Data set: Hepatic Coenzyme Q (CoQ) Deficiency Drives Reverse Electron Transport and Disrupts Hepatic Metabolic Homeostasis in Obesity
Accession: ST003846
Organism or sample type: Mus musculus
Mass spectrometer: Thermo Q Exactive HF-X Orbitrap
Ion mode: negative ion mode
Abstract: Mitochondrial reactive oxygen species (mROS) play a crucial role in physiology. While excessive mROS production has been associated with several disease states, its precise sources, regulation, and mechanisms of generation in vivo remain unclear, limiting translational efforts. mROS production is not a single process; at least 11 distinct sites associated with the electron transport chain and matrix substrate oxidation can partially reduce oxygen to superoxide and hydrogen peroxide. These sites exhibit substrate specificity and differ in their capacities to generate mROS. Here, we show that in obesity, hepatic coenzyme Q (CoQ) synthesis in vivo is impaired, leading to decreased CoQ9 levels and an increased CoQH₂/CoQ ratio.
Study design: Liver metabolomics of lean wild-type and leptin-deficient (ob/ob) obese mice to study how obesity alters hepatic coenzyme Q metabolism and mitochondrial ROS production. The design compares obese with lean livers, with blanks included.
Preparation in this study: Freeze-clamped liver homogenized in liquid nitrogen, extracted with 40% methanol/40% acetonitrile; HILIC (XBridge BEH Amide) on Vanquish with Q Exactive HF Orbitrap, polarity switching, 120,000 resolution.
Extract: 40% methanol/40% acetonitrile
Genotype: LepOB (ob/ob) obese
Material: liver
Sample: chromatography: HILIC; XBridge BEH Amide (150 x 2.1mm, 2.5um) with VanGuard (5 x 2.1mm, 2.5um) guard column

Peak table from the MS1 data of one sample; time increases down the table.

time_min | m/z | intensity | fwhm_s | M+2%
9.12 | 224.948 | 2.2e4 | 7 | -
9.12 | 142.979 | 2.2e4 | 13 | -
9.12 | 342.921 | 2.1e4 | 7 | -
9.12 | 402.888 | 2.1e4 | 6 | -
9.12 | 337.849 | 2.0e4 | 7 | -
9.12 | 297.883 | 1.9e4 | 7 | -
9.12 | 356.848 | 1.8e4 | 7 | -
9.12 | 452.838 | 1.7e4 | 6 | -
9.12 | 282.954 | 1.6e4 | 7 | -
9.12 | 259.918 | 1.5e4 | 6 | -
9.12 | 140.987 | 1.4e4 | 7 | -
9.12 | 159.938 | 1.2e4 | 6 | -
9.12 | 157.943 | 1.2e4 | 11 | -
9.14 | 312.898 | 1.3e5 | 13 | -
9.14 | 235.920 | 9.9e4 | 10 | -
9.14 | 200.986 | 9.8e4 | 11 | -
9.14 | 294.887 | 7.8e4 | 11 | -
9.14 | 372.864 | 4.4e4 | 9 | -
9.14 | 301.908 | 4.3e4 | 8 | -
9.14 | 198.990 | 4.3e4 | 25 | -
9.14 | 315.893 | 3.7e4 | 10 | -
9.14 | 338.930 | 2.7e4 | 10 | -
9.14 | 261.952 | 2.4e4 | 10 | -
9.14 | 282.039 | 2.1e4 | 6 | -
9.14 | 295.887 | 1.4e4 | 11 | -
9.14 | 359.969 | 1.4e4 | 10 | -
9.14 | 336.934 | 1.3e4 | 17 | -
9.14 | 212.926 | 1.2e4 | 6 | -
9.17 | 311.015 | 8.7e4 | 6 | -
9.17 | 211.002 | 6.0e4 | 7 | -
9.17 | 165.041 | 3.6e4 | 22 | -
9.17 | 292.892 | 3.4e4 | 25 | -
9.17 | 393.018 | 2.9e4 | 6 | -
9.17 | 98.956 | 2.8e4 | 10 | -
9.17 | 258.957 | 2.7e4 | 18 | -
9.17 | 313.897 | 2.3e4 | 13 | -
9.17 | 160.962 | 1.9e4 | 6 | -
9.17 | 321.131 | 1.5e4 | 8 | -
9.17 | 370.868 | 1.4e4 | 20 | -
9.17 | 193.036 | 1.4e4 | 24 | -
9.17 | 85.008 | 1.3e4 | 13 | -
9.19 | 345.011 | 1.4e5 | 6 | -
9.19 | 405.032 | 9.1e4 | 6 | -
9.19 | 147.030 | 5.9e4 | 21 | -
9.19 | 292.946 | 4.6e4 | 21 | -
9.19 | 366.993 | 3.4e4 | 6 | -
9.19 | 420.996 | 3.3e4 | 4 | -
9.19 | 159.894 | 2.9e4 | 16 | -
9.19 | 196.055 | 2.6e4 | 21 | -
9.19 | 509.017 | 2.6e4 | 6 | -
9.19 | 401.006 | 2.0e4 | 4 | -
9.22 | 427.014 | 8.6e4 | 6 | -
9.22 | 95.980 | 6.8e4 | 17 | -
9.22 | 448.996 | 2.3e4 | 6 | -
9.22 | 111.020 | 1.5e4 | 25 | -
9.24 | 168.043 | 1.3e5 | 9 | -
9.26 | 210.029 | 1.2e5 | 6 | -
9.26 | 129.019 | 6.1e4 | 19 | -
9.26 | 103.004 | 3.9e4 | 17 | -
9.26 | 352.946 | 3.9e4 | 9 | -
9.26 | 221.031 | 2.6e4 | 17 | -
9.26 | 294.904 | 2.6e4 | 13 | -
9.28 | 118.927 | 1.2e5 | 6 | -
9.28 | 100.986 | 1.0e5 | 30 | -
9.28 | 95.980 | 1.0e5 | 34 | -
9.28 | 270.942 | 9.3e4 | 18 | -
9.28 | 188.939 | 8.7e4 | 16 | -
9.28 | 286.974 | 6.5e4 | 17 | -
9.28 | 228.932 | 6.2e4 | 14 | -
9.28 | 310.935 | 5.2e4 | 13 | -
9.28 | 328.984 | 3.4e4 | 18 | -
9.28 | 346.929 | 3.2e4 | 21 | -
9.28 | 174.962 | 2.9e4 | 17 | -
9.28 | 362.960 | 2.8e4 | 18 | -
9.28 | 215.937 | 2.1e4 | 21 | -
9.28 | 376.907 | 2.0e4 | 16 | -
9.28 | 386.921 | 1.9e4 | 16 | -
9.28 | 370.890 | 1.8e4 | 13 | -
9.28 | 280.104 | 1.6e4 | 7 | -
9.28 | 392.938 | 1.6e4 | 13 | -
9.28 | 368.977 | 1.6e4 | 18 | -
9.28 | 428.931 | 1.6e4 | 11 | -
9.28 | 334.896 | 1.4e4 | 16 | -
9.31 | 85.030 | 1.1e5 | 11 | -
9.31 | 369.022 | 9.0e4 | 6 | -
9.31 | 111.009 | 5.6e4 | 9 | -
9.31 | 126.905 | 2.6e4 | 40 | -
9.31 | 278.870 | 2.0e4 | 7 | -
9.31 | 315.929 | 1.6e4 | 34 | -
9.31 | 194.756 | 1.6e4 | 21 | -
9.31 | 333.858 | 1.6e4 | 14 | -
9.31 | 122.022 | 1.5e4 | 35 | -
9.31 | 198.906 | 1.3e4 | 19 | -
9.31 | 215.056 | 1.2e4 | 27 | -
9.33 | 276.874 | 1.3e5 | 10 | -
9.33 | 273.891 | 1.3e5 | 11 | -
9.33 | 609.012 | 1.0e5 | 7 | -
9.33 | 282.020 | 8.2e4 | 4 | -
9.33 | 242.873 | 8.2e4 | 18 | -
9.33 | 255.880 | 5.1e4 | 30 | -
9.33 | 177.903 | 4.9e4 | 11 | -
9.33 | 198.897 | 4.6e4 | 11 | -
9.33 | 598.021 | 4.4e4 | 6 | -
9.33 | 195.914 | 3.7e4 | 10 | -
9.33 | 430.834 | 3.4e4 | 13 | 59
9.33 | 691.016 | 3.0e4 | 6 | -
9.33 | 318.848 | 2.5e4 | 11 | -
9.33 | 315.848 | 1.8e4 | 9 | -
9.33 | 316.847 | 1.8e4 | 11 | -
9.33 | 351.868 | 1.8e4 | 9 | -
9.33 | 312.850 | 1.7e4 | 17 | -
9.33 | 145.914 | 1.5e4 | 25 | -
9.33 | 178.903 | 1.5e4 | 14 | -
9.33 | 256.880 | 1.3e4 | 16 | -
9.35 | 237.871 | 1.5e5 | 13 | 61
9.35 | 234.872 | 1.4e5 | 17 | -
9.35 | 134.895 | 1.2e5 | 13 | -
9.35 | 196.904 | 1.1e5 | 16 | -
9.35 | 236.871 | 8.4e4 | 11 | -
9.35 | 162.894 | 8.0e4 | 13 | -
9.35 | 160.893 | 5.4e4 | 14 | -
9.35 | 156.895 | 4.8e4 | 13 | -
9.35 | 159.894 | 4.8e4 | 10 | -
9.35 | 136.892 | 4.2e4 | 13 | -
9.35 | 194.857 | 3.2e4 | 9 | -
9.35 | 164.896 | 2.6e4 | 20 | -
9.35 | 277.874 | 2.4e4 | 10 | -
9.35 | 193.911 | 2.0e4 | 20 | -
9.35 | 671.012 | 1.8e4 | 7 | -
9.35 | 315.938 | 1.7e4 | 9 | -
9.35 | 97.931 | 1.6e4 | 18 | -
9.35 | 195.006 | 1.3e4 | 18 | -
9.35 | 156.921 | 1.3e4 | 18 | -
9.35 | 392.908 | 1.3e4 | 14 | -
9.35 | 714.977 | 1.3e4 | 7 | -
9.38 | 237.953 | 1.0e5 | 13 | -
9.38 | 314.930 | 9.8e4 | 16 | -
9.38 | 300.049 | 5.7e4 | 7 | -
9.38 | 144.916 | 5.3e4 | 28 | -
9.38 | 270.889 | 5.3e4 | 21 | -
9.38 | 218.942 | 4.2e4 | 13 | -
9.38 | 563.183 | 3.6e4 | 13 | -
9.38 | 158.893 | 3.5e4 | 19 | -
9.38 | 234.958 | 3.5e4 | 10 | -
9.38 | 161.894 | 3.0e4 | 11 | -
9.38 | 100.926 | 2.5e4 | 28 | -
9.38 | 428.838 | 2.3e4 | 25 | -
9.38 | 284.920 | 2.2e4 | 10 | -
9.38 | 231.028 | 2.0e4 | 13 | -
9.38 | 220.914 | 1.9e4 | 14 | -
9.38 | 140.987 | 1.8e4 | 15 | -
9.38 | 135.895 | 1.8e4 | 9 | -
9.38 | 345.016 | 1.7e4 | 13 | -
9.38 | 286.916 | 1.5e4 | 14 | -
9.38 | 116.883 | 1.5e4 | 14 | -
9.38 | 204.913 | 1.4e4 | 13 | -
9.38 | 177.895 | 1.4e4 | 14 | -
9.38 | 204.904 | 1.4e4 | 24 | -
9.38 | 216.854 | 1.4e4 | 11 | -
9.38 | 434.948 | 1.4e4 | 13 | -
9.38 | 332.850 | 1.3e4 | 14 | -
9.38 | 394.903 | 1.3e4 | 9 | -
9.38 | 267.091 | 1.3e4 | 24 | -
9.38 | 182.010 | 1.2e4 | 27 | -
9.38 | 334.846 | 1.2e4 | 11 | -
9.40 | 176.895 | 8.0e4 | 17 | -
9.40 | 503.162 | 3.9e4 | 12 | -
9.40 | 154.028 | 3.6e4 | 7 | -
9.40 | 146.909 | 2.6e4 | 41 | -
9.40 | 141.921 | 2.3e4 | 27 | -
9.40 | 116.905 | 1.9e4 | 13 | -
9.40 | 189.041 | 1.8e4 | 10 | -
9.43 | 187.906 | 2.0e4 | 43 | -
9.45 | 240.947 | 4.2e4 | 24 | -
9.45 | 364.961 | 3.1e4 | 24 | -
9.45 | 88.988 | 2.6e4 | 41 | -
9.45 | 196.895 | 2.4e4 | 10 | -
9.48 | 176.936 | 3.1e4 | 14 | -
9.48 | 175.025 | 3.1e4 | 8 | -
9.48 | 306.919 | 1.7e4 | 27 | -
9.48 | 198.983 | 1.3e4 | 11 | -
9.50 | 282.958 | 1.2e5 | 21 | -
9.50 | 260.976 | 1.1e5 | 20 | -
9.50 | 216.929 | 1.1e5 | 11 | -
9.50 | 298.932 | 6.1e4 | 11 | -
9.50 | 276.941 | 5.7e4 | 28 | -
9.50 | 254.959 | 5.7e4 | 15 | -
9.50 | 194.947 | 4.4e4 | 14 | -
9.50 | 260.892 | 3.7e4 | 15 | -
9.50 | 358.944 | 3.7e4 | 26 | -
9.50 | 198.918 | 3.3e4 | 13 | -
9.50 | 336.887 | 3.0e4 | 11 | -
9.50 | 194.938 | 2.7e4 | 14 | -
9.50 | 304.940 | 2.6e4 | 28 | -
9.50 | 320.914 | 2.5e4 | 8 | -
9.50 | 252.924 | 2.4e4 | 11 | -
9.50 | 336.879 | 2.4e4 | 14 | -
9.50 | 342.895 | 2.3e4 | 15 | -
9.50 | 224.916 | 2.1e4 | 15 | -
9.50 | 314.905 | 1.9e4 | 8 | -
